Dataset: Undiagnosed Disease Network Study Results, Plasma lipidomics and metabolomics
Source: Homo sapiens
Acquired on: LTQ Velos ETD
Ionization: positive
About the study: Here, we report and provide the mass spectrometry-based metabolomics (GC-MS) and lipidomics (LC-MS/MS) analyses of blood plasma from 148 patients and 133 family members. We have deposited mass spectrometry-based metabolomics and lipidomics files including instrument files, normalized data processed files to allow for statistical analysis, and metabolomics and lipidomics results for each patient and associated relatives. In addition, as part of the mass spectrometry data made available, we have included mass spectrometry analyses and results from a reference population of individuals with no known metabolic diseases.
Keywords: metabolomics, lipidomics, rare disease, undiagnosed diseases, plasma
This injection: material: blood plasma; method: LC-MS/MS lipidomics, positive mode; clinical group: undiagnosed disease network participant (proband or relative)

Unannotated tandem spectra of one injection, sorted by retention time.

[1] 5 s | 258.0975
241.1114|100; 240.1931|57; 216.9740|32; 249.1744|18; 228.1006|15; 186.0681|14; 199.8775|12; 214.0662|11; 190.1150|10; 174.1185|9

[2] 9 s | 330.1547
330.1594|100; 186.1606|13; 313.2019|9; 270.0612|7; 312.2121|6; 258.1008|6; 272.1317|5; 254.1851|4; 287.3468|4; 97.1302|4

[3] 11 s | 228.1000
211.1734|100; 209.0921|57; 175.2056|47; 168.0685|47; 170.0677|43; 186.9755|31; 110.1253|26; 183.9472|25; 185.0272|19; 200.1364|18

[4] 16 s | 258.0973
241.1612|100; 240.0672|85; 198.0892|57; 199.0569|29; 214.2014|20; 186.1936|16; 151.0503|14; 189.1975|11; 197.0925|11; 167.1835|9

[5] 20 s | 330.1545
186.0947|100; 312.2322|66; 313.2776|56; 311.0981|32; 248.0977|29; 258.0189|27; 270.0359|22; 288.9667|20; 288.1247|20; 250.8871|18

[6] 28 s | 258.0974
241.1482|100; 240.2765|97; 216.9836|59; 216.2762|45; 196.9526|34; 195.0972|31; 200.2578|31; 198.0005|24; 186.0890|22; 129.0842|21

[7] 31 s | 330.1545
313.1210|100; 186.1333|79; 312.1569|50; 270.0535|35; 283.0495|31; 245.0284|27; 248.1272|22; 145.1191|18; 255.2202|18; 211.1037|15

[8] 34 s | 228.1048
211.2013|100; 187.0023|49; 175.1477|32; 168.1208|31; 170.2217|19; 171.0656|16; 192.0576|13; 150.1961|13; 131.0752|10

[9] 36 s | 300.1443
282.0917|100; 283.1595|57; 106.0571|22; 240.0723|22; 258.8200|14; 237.9123|10; 110.9773|10; 212.7625|9; 215.0874|9; 158.1084|7

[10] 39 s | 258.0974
240.1502|100; 217.1683|57; 199.2179|27; 200.1006|21; 215.8872|19; 209.0880|16; 197.1354|15; 186.2285|13; 120.0460|12; 139.0915|11

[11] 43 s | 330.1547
186.0928|100; 312.3028|44; 311.2879|39; 313.1088|35; 210.7764|28; 145.1373|26; 271.8202|23; 258.1721|22; 186.9882|16; 255.1092|14

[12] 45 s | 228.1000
210.2272|100; 193.1828|62; 169.1888|42; 168.1068|24; 182.0854|17; 170.0981|11; 164.9472|11; 211.1201|10; 142.1517|9; 83.1183|8

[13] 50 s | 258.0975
241.0723|100; 240.2239|84; 198.0732|50; 200.0726|50; 230.1991|48; 168.0439|32; 147.0958|31; 117.0500|16; 220.8951|15; 239.1995|14

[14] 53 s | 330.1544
186.0733|100; 312.2686|79; 211.0514|47; 270.1450|45; 288.8154|45; 248.1138|39; 255.2346|34; 313.2028|31; 258.1168|27; 201.2173|24

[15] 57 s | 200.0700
182.0952|100; 159.0870|97; 139.9742|63; 158.0116|19; 163.1256|7; 185.1028|5; 153.1290|5; 154.1974|4; 103.0359|4; 183.0908|2

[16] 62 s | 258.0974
241.2462|100; 198.1697|56; 240.2957|48; 216.9605|40; 186.0645|22; 235.1809|21; 228.1712|20; 228.9576|15; 222.0454|13; 221.1214|12

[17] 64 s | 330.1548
185.9529|100; 312.2141|76; 311.2960|44; 270.0684|32; 283.9896|30; 245.0287|27; 247.9879|26; 313.0552|26; 73.0621|24; 271.1250|24

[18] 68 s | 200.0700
159.0250|100; 140.0826|80; 182.0640|52; 158.0086|47; 183.1899|13; 177.1565|6; 132.1284|6

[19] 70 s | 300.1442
283.2125|100; 282.1233|73; 237.9902|27; 270.2721|20; 240.0409|14; 254.2983|13; 258.8650|13; 180.0098|12; 264.2630|11; 188.1858|11

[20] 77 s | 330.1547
330.1521|100; 186.1399|22; 312.1057|15; 248.0779|10; 269.8764|10; 145.1323|9; 313.2690|6; 288.7610|5; 244.8999|5; 295.1133|5

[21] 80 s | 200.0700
158.9590|100; 140.0733|98; 182.1366|85; 157.9757|71; 167.0846|7; 139.0225|7; 172.2130|6; 153.1672|4; 113.1540|3; 171.2162|3

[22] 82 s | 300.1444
283.1888|100; 282.1582|97; 238.0394|29; 240.0146|25; 258.9640|22; 226.2164|21; 218.1113|20; 272.2971|14; 237.0203|13; 199.1954|13

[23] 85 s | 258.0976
241.1458|100; 216.9987|78; 197.8700|45; 240.1985|33; 216.2061|23; 97.1275|19; 230.1902|14; 239.1942|12; 235.0961|12; 196.8889|11

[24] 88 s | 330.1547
186.0459|100; 313.2477|85; 312.2903|56; 311.2659|47; 288.9829|34; 251.8727|27; 145.0168|25; 258.2946|24; 245.0043|19; 270.1529|18

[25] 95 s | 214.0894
196.0297|100; 155.0909|41; 173.1309|37; 197.1241|29; 178.2031|25; 171.0681|16; 157.0771|14; 123.1560|10; 172.0515|8; 158.1889|7

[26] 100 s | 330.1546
186.0905|100; 270.1038|59; 313.1573|43; 289.1126|37; 243.2225|33; 181.1004|28; 257.9816|28; 271.1038|27; 244.0493|22; 188.1637|22

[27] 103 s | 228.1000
142.0040|100; 130.0398|83; 211.1830|82; 169.1358|70; 185.1599|63; 187.0067|58; 157.1806|28; 182.1889|18; 149.9812|15; 198.0538|11

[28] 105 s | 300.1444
283.1320|100; 282.2257|59; 258.9499|40; 168.0107|18; 254.2796|14; 106.0463|13; 241.1164|10; 135.0026|9; 155.0868|9; 186.1383|8

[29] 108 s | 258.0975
241.0089|100; 240.0013|63; 216.9449|36; 239.2642|31; 198.0709|27; 212.2592|26; 213.8777|16; 199.2292|15; 184.1440|15; 185.9548|15

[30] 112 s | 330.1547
186.1184|100; 313.2177|66; 312.3735|57; 311.3229|53; 288.9901|50; 248.0041|48; 272.2126|36; 256.0801|29; 254.0263|28; 145.0602|24

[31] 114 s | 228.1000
211.0277|100; 168.1632|55; 210.2251|48; 200.2286|33; 193.1887|32; 226.2028|30; 211.7622|29; 186.8710|24; 174.1768|22; 196.1078|16

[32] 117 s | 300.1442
283.1990|100; 282.1631|89; 272.0908|41; 265.1804|38; 259.0500|32; 242.0998|29; 240.9230|22; 266.9906|22; 237.9756|19; 240.1255|18

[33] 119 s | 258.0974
240.2583|100; 241.1440|85; 216.9512|64; 198.0108|51; 186.0424|25; 239.1461|22; 217.8975|20; 231.1581|12; 184.9390|11; 149.0940|9

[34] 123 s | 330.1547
313.0810|100; 312.2434|92; 186.0438|69; 272.1493|59; 244.9612|39; 248.0563|35; 298.2086|32; 253.0052|32; 288.3182|28; 198.1748|26

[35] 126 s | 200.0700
159.0589|100; 140.0529|61; 182.0993|39; 158.0160|35; 141.1598|8; 183.1100|7; 156.1586|6; 177.1339|4; 167.8893|4; 99.0189|3

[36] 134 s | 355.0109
323.0811|100; 308.9837|98; 295.0070|83; 337.2919|79; 297.1046|72; 336.6751|36; 293.1094|33; 267.1885|27; 263.2547|26; 227.0871|22

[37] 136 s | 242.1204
224.0200|100; 182.1089|81; 223.1898|46; 225.2293|32; 200.0282|24; 197.0518|15; 160.2021|15; 210.1231|14; 133.1381|12; 156.0128|11

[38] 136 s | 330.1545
330.1553|100; 186.0580|12; 145.1042|7; 283.1075|7; 298.1298|3; 299.1393|2; 239.1173|2; 297.1229|2; 240.1019|1; 258.0976|1

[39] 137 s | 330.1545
298.0974|100; 313.1073|91; 295.1273|22; 312.2000|19; 240.1125|18; 281.1164|17; 283.1250|14; 253.1471|14; 186.1064|12; 297.1045|10

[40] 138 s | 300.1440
300.1435|100; 283.1786|79; 282.2086|22; 270.2715|5; 254.1864|4; 229.2698|4; 241.9851|4; 240.2584|4; 168.0416|4; 222.1265|3

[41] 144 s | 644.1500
635.2307|100; 635.9919|28; 626.4559|19; 627.4414|16; 625.4201|6; 612.4987|6; 617.2368|5; 591.5106|5; 616.2599|4; 342.1764|4

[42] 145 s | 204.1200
145.0079|100; 59.9689|30; 85.0306|22; 172.1678|5; 158.1526|3; 126.1561|2; 175.9878|1

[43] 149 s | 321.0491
195.0370|100; 277.1960|64; 303.1624|26; 232.9998|14; 239.0602|7; 275.2189|6; 215.0462|5; 165.0602|5; 263.0302|5; 302.1359|4

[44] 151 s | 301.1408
301.1368|100; 283.1237|30; 257.0654|18; 255.2777|11; 219.0404|6; 245.1235|6; 284.3221|3; 137.0665|2; 148.1782|2; 269.8976|2

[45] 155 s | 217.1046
199.1273|100; 173.1220|91; 155.1334|73; 176.0369|39; 157.0615|34; 185.1329|34; 188.9845|23; 117.0202|18; 143.1821|17; 161.0917|16

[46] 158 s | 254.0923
236.1240|100; 195.2243|31; 222.1223|30; 237.2089|26; 103.1416|26; 235.2383|25; 254.0956|24; 207.1561|16; 104.0204|15; 172.1213|14

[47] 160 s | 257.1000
159.0131|100; 239.1873|97; 225.2034|30; 257.1018|28; 197.1328|19; 126.9991|17; 238.0345|16; 239.9505|15; 117.1121|14; 228.0381|11

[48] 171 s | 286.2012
227.1051|100; 85.1201|23; 269.1848|11; 204.2297|7; 226.1479|7; 177.1496|7; 245.2823|6; 254.1308|6; 80.1049|5; 125.1108|4

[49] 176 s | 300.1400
283.0551|100; 259.2115|15; 300.1371|15; 241.0844|7; 282.2469|6; 277.0863|4; 255.1739|3; 272.2601|2; 203.1665|2; 281.0143|2

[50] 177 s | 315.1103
255.1067|100; 283.0406|34; 297.1439|21; 85.0484|19; 256.1691|17; 153.1550|9; 274.1523|5; 287.0257|4; 135.1217|3; 285.1498|2

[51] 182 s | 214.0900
197.2190|100; 196.2277|42; 154.1671|10; 58.0841|9; 158.1162|8; 182.1133|6; 171.1258|6; 198.1321|5; 178.1275|4; 132.1049|4

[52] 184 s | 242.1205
224.2839|100; 225.1861|91; 196.1495|51; 201.1145|29; 182.1159|25; 206.1956|24; 154.1115|22; 207.1158|15; 223.2357|13; 141.1509|13

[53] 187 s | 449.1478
393.0858|100; 337.0232|57; 449.1449|15; 260.9922|13; 367.0799|7; 251.1007|4; 147.1167|2

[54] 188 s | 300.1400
282.9962|100; 241.2056|4; 255.1364|4; 99.0762|3; 259.0627|2; 283.7008|2; 168.1211|1; 284.9557|1; 287.9786|1

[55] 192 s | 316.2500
257.1296|100; 84.9967|24; 216.0879|15; 256.1168|13; 155.1853|8; 255.1865|4; 298.2232|3; 299.0677|3; 275.0298|2; 176.1179|2

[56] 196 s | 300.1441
283.0994|100; 282.2261|10; 255.0202|6; 283.8107|4; 259.2207|3; 254.1594|3; 268.0774|2; 169.1059|2; 258.2393|2; 240.1897|1

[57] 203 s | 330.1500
271.1551|100; 270.2462|95; 312.2097|57; 311.3138|41; 313.1745|35; 186.0783|22; 85.0592|22; 256.2064|21; 269.1192|19; 248.1695|13

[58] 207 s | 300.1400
283.1295|100; 300.1362|33; 282.1523|9; 240.2517|6; 264.2886|5; 238.1485|3; 259.1024|3; 183.1383|3; 179.0383|2; 199.0240|2

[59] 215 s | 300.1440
283.0251|100; 255.1553|4; 281.6995|4; 240.3055|3; 167.1783|3; 258.8987|3; 254.2570|3; 119.0792|2; 215.1141|2; 227.2327|2

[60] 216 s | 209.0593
149.0447|100; 191.0428|86; 167.0417|48; 192.1346|2

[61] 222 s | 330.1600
271.1542|100; 298.0670|45; 231.0910|27; 185.9713|18; 312.2546|13; 313.2729|11; 269.9141|8; 272.2565|7; 169.1040|6; 311.3418|4

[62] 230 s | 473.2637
455.2989|100; 413.0439|47; 437.3947|39; 456.1559|23; 429.3876|14; 415.1136|13; 413.9213|13; 441.2696|13; 354.9354|12; 391.2586|11

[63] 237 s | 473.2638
455.3093|100; 437.2843|59; 414.9990|43; 473.2621|36; 413.0221|28; 391.0494|19; 427.3399|12; 454.4221|12; 429.0036|11; 438.2833|10

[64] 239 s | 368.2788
189.1493|100; 207.1193|53; 85.0008|48; 309.1958|48; 123.0941|13; 157.0161|13; 133.0710|12; 147.1000|10; 109.0830|9; 163.1560|6

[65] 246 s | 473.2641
455.3497|100; 415.0477|66; 413.1859|44; 437.4098|31; 456.5303|21; 357.1094|16; 377.4076|14; 321.0208|12; 343.2419|9; 399.2549|9

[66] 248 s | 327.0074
116.0526|100; 327.0072|45; 297.9683|6; 210.9542|3; 98.9839|2; 228.9649|2

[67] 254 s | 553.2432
495.1898|100; 439.1269|39; 195.0420|9; 369.1803|8; 155.1434|7; 272.1247|7; 205.1644|6; 180.2327|6; 93.9763|6; 395.9667|6

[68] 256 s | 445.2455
428.1334|100; 427.3197|7; 445.2439|7; 410.1234|6; 409.3090|5; 385.3088|2; 341.0169|2; 329.2498|2; 399.3236|2; 300.1421|1

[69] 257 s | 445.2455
428.1273|100; 427.2597|51; 429.0881|28; 409.3135|16; 385.0797|9; 399.4180|3; 386.9674|3; 363.0387|3; 391.3814|3; 333.2282|3

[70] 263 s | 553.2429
495.1905|100; 439.1270|37; 369.1848|15; 195.0424|12; 419.0153|8; 399.8330|7; 446.3214|7; 304.0040|7; 117.9556|7; 444.4488|7

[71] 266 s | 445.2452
428.1331|100; 427.3206|9; 410.1236|9; 445.2415|8; 409.3092|5; 341.0168|4; 246.2723|2; 250.8541|2; 253.0458|2; 131.8452|2

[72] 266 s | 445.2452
428.1780|100; 427.4686|53; 429.1216|27; 409.2763|13; 385.2212|7; 386.9803|7; 401.1628|6; 391.3635|5; 399.4369|5; 315.2139|5

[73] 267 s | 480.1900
463.1638|100; 407.1015|71; 179.0466|56; 351.0392|15; 480.1917|12; 461.1887|11; 299.1371|9; 194.0824|8; 451.2079|8; 273.2728|6

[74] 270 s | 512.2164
495.2372|100; 494.3884|13; 493.4428|5; 503.4986|3; 467.4334|3; 327.2670|2; 476.3711|2; 496.0971|2; 477.3721|1; 452.2989|1

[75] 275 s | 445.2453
427.8806|100; 429.1646|31; 409.4262|14; 385.1099|9; 403.1748|4; 329.2376|4; 436.8637|4; 426.8291|3; 269.1791|3; 387.0300|3

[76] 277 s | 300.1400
283.2084|100; 282.3369|80; 242.2571|49; 258.9912|47; 255.2376|38; 240.0384|31; 264.3151|26; 258.0153|23; 198.9352|22; 254.2698|13

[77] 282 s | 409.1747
391.2712|100; 390.3001|40; 349.0620|34; 283.1492|30; 350.8397|28; 392.3235|20; 363.7352|15; 372.7222|14; 373.3624|13; 321.2563|13

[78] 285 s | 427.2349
315.2201|100; 409.2616|61; 185.1275|58; 410.2518|46; 297.2389|18; 203.0698|18; 269.1661|12; 391.1886|7; 344.9890|7; 367.1226|6

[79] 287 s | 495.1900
439.1241|100; 369.2775|14; 477.3380|10; 437.3733|5; 195.0936|5; 435.0561|5; 476.4039|3; 211.0695|2; 451.2209|2; 478.3432|1

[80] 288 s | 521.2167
347.2682|100; 503.4576|78; 502.5014|56; 279.2203|31; 485.3540|15; 461.1444|12; 329.3612|12; 504.3145|11; 467.3410|9; 264.2631|8

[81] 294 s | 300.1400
283.0330|100; 282.1495|49; 259.0975|44; 256.0933|43; 257.9413|43; 106.0713|28; 244.1380|28; 240.2300|15; 242.1355|14; 198.9639|14

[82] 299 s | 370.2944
311.2118|100; 312.2077|34; 209.1780|20; 85.0182|19; 191.1487|15; 210.1485|5; 227.1289|4; 192.1492|4; 241.1730|4; 255.1271|3

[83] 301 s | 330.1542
313.3229|100; 186.1181|84; 311.3062|78; 268.3066|63; 315.1307|56; 270.1852|36; 238.2660|34; 255.1375|30; 269.1198|24; 283.3550|22

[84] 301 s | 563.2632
102.1275|100; 544.4038|61; 184.0729|40; 133.0867|38; 503.3036|36; 171.8035|32; 547.0742|29; 227.8305|29; 505.2445|29; 419.6885|28

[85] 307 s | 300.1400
282.2409|100; 283.2579|89; 242.1216|41; 240.7435|35; 244.1716|29; 254.2614|18; 135.0422|17; 149.1814|16; 109.0989|15; 259.0766|15

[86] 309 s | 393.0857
337.0013|100; 375.3421|41; 357.3895|13; 333.0999|12; 374.3497|10; 155.0122|5; 347.3762|5; 263.2156|4; 281.2435|3; 350.9998|3

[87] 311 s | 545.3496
536.1458|100; 527.3162|77; 485.2525|58; 528.2758|40; 526.5566|27; 487.2976|24; 501.1934|21; 509.1174|20; 431.1960|17; 483.0481|16

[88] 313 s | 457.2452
156.1380|100; 439.3563|45; 343.2623|24; 157.1416|13; 410.2675|13; 438.3430|8; 341.2813|6; 421.3462|5; 359.2943|4; 411.2685|4

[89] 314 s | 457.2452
439.3251|100; 156.1746|24; 438.3722|17; 410.3150|15; 343.2530|13; 399.1106|13; 396.9718|10; 421.4308|10; 413.2579|8; 416.2099|6

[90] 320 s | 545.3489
527.5003|100; 489.1330|44; 485.0867|40; 485.9143|25; 460.6814|18; 355.1062|16; 387.4271|13; 463.4023|12; 528.1029|12; 419.1960|11

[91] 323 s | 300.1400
283.1619|100; 282.2322|66; 268.2759|52; 259.0928|40; 241.0046|34; 254.1222|29; 243.2755|18; 181.9478|16; 208.2318|15; 256.1831|15

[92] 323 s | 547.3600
371.1627|100; 133.0855|75; 292.2346|52; 121.0642|26; 528.5169|24; 291.2306|23; 305.1439|22; 280.2637|21; 177.1109|20; 529.1500|18

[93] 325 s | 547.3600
530.3466|100; 529.4609|89; 487.1599|15; 528.6956|14; 371.1590|11; 538.1553|7; 503.1425|7; 489.1234|6; 511.3689|6; 499.6096|6

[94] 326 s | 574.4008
557.3405|100; 556.4407|49; 555.4849|22; 514.5121|15; 516.5598|12; 565.2004|11; 513.5316|9; 566.0232|7; 515.4370|7; 488.3615|6

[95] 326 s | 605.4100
172.1152|100; 177.1266|98; 371.1628|96; 109.1005|92; 102.1275|91; 549.0825|84; 207.1006|83; 263.1638|67; 97.1009|61; 123.1161|60

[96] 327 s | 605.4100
547.2946|100; 546.3144|20; 605.4116|15; 587.4485|6; 545.0610|3; 588.4967|2; 586.6553|2; 467.4669|1; 465.3438|1; 476.1800|1

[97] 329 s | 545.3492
527.6218|100; 526.6080|77; 487.2711|67; 321.2559|63; 509.4380|59; 455.2520|54; 421.8347|38; 517.4064|36; 445.1370|35; 385.1809|29

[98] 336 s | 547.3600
529.4301|100; 530.3746|81; 547.3524|19; 538.1920|15; 528.5832|14; 487.2975|9; 503.1683|6; 538.8509|6; 371.2476|6; 475.0802|5

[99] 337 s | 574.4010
556.3821|100; 574.3977|70; 557.3740|51; 555.5405|45; 565.6697|22; 488.4170|21; 514.2222|16; 516.2473|14; 481.6983|11; 529.5076|10

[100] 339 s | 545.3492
527.2059|100; 428.7473|18; 353.2072|17; 485.0827|13; 444.7935|13; 499.4128|10; 455.2821|9; 500.9251|9; 526.3632|8; 507.3499|8

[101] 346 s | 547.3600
538.1776|100; 529.3958|55; 530.3959|50; 538.8685|30; 475.1973|15; 371.2409|6; 528.5062|4; 475.8734|4; 487.2714|3; 511.3773|3

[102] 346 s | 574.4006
133.0860|100; 377.1955|47; 325.9357|39; 405.2625|39; 333.4111|38; 249.9572|36; 137.1758|36; 456.2213|35; 375.1714|34; 352.8747|32

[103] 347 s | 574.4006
556.4534|100; 557.4438|48; 555.4099|21; 488.2789|12; 515.2221|5; 514.0609|5; 511.1854|5; 455.3414|4; 565.1824|4; 516.2345|3

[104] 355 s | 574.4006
556.4774|100; 555.4465|48; 488.3283|36; 557.5068|31; 514.1196|21; 449.2939|20; 529.5084|19; 565.5627|16; 515.1963|15; 492.1377|14

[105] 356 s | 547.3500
530.4034|100; 529.3924|99; 538.3170|46; 547.3560|25; 528.6024|14; 538.9702|12; 487.1616|12; 371.2016|8; 475.0756|5; 488.0842|5

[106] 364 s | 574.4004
555.5277|100; 488.3345|97; 556.5342|68; 480.8621|67; 487.2794|41; 472.3253|32; 529.5151|31; 533.3783|25; 537.2148|20; 565.8813|18

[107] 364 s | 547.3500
529.3693|100; 530.4741|82; 487.2602|15; 488.2933|10; 538.5356|10; 531.2619|8; 511.4421|6; 389.2939|6; 403.3800|5; 493.3732|5

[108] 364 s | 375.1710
319.1090|100; 375.1720|62; 263.0466|47

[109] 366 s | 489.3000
377.1776|100; 376.1744|59; 433.2406|19; 321.1151|14; 375.1667|11; 320.1139|10; 432.2379|7; 209.1150|3; 133.0853|3; 165.0917|2

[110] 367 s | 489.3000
433.1927|100; 432.2529|29; 377.1547|11; 472.2898|7; 376.1491|7; 431.4937|5; 471.3289|3; 375.1254|1

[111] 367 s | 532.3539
487.2607|100; 431.2283|24; 515.3907|8; 487.9873|3; 375.2275|2

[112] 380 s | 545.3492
527.3872|100; 184.0759|49; 485.2596|38; 526.3770|31; 528.2714|22; 536.7023|14; 509.4893|10; 487.4056|9; 535.9371|9; 407.4246|8

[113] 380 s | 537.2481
282.0502|100; 313.2726|92; 281.0510|80; 339.2512|71; 155.0101|70; 343.2639|68; 479.1959|63; 416.0360|58; 379.2837|51; 273.0282|47

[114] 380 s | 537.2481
528.2076|100; 519.4207|95; 479.1749|59; 313.2556|57; 520.1801|49; 518.4617|28; 528.9700|23; 477.1649|16; 437.1017|15; 504.1130|13

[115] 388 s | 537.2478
479.2254|100; 528.2929|93; 519.4901|68; 528.9926|36; 520.2908|27; 518.4756|16; 477.3528|12; 339.3006|11; 501.2033|10; 281.0800|9

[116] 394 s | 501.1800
501.1772|100; 465.3720|1; 353.1874|1; 483.3837|1

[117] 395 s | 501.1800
465.4043|100; 483.4307|96; 482.3972|14; 447.4203|14; 484.3960|9; 353.1913|8; 441.3129|8; 405.3730|8; 464.5654|7; 381.3745|6

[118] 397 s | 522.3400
504.3767|100; 184.0680|66; 503.4355|48; 485.4195|41; 486.4276|28; 185.0597|26; 457.4325|21; 467.4053|20; 186.0550|20; 458.4089|16
